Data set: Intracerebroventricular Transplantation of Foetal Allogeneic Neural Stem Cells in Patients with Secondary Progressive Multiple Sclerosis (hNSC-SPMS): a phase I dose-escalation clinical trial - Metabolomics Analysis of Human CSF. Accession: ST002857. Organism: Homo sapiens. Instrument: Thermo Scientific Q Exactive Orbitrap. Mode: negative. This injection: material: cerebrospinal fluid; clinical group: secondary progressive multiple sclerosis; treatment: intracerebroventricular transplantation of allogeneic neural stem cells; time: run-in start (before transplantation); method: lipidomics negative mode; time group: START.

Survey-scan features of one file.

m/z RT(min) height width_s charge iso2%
142.050 4.46 7.8e3 2 - -
199.108 4.46 7.4e3 5 - -
139.006 4.47 4.0e4 67 - -
189.861 4.47 2.9e4 36 - -
236.977 4.47 2.5e4 34 - -
173.885 4.47 2.3e4 59 - -
478.217 4.47 1.1e4 38 - -
1098.959 4.47 8.4e3 2 - -
135.044 4.47 6.9e3 4 - -
242.176 4.48 5.3e4 83 - -
417.323 4.48 2.3e4 32 - -
485.004 4.48 2.0e4 28 - -
299.259 4.48 1.5e4 27 - -
397.245 4.48 1.5e4 35 - -
186.886 4.48 9.1e3 15 - -
773.635 4.48 9.1e3 7 - -
300.045 4.48 7.9e3 6 - -
187.108 4.48 7.2e3 4 - -
206.974 4.49 3.4e4 32 - -
511.234 4.49 1.9e4 39 - -
479.256 4.49 1.7e4 42 - -
282.252 4.49 8.6e3 3 - -
210.125 4.49 7.8e3 4 - -
519.297 4.49 1.8e4 34 - -
357.142 4.49 1.4e4 27 - -
490.254 4.49 9.9e3 12 - -
285.114 4.49 8.4e3 6 - -
524.112 4.50 1.7e4 33 - -
309.175 4.50 1.5e4 27 - -
176.960 4.50 1.2e4 2 - -
495.216 4.50 7.3e3 6 - -
265.148 4.51 5.9e4 68 - -
198.907 4.51 4.9e4 62 - -
473.219 4.51 1.0e4 29 - -
500.978 4.51 9.7e3 6 - -
683.324 4.51 8.5e3 2 - -
534.355 4.51 8.1e3 7 - -
743.381 4.51 7.5e3 6 - -
298.157 4.51 7.0e3 4 - -
211.953 4.51 2.0e4 44 - -
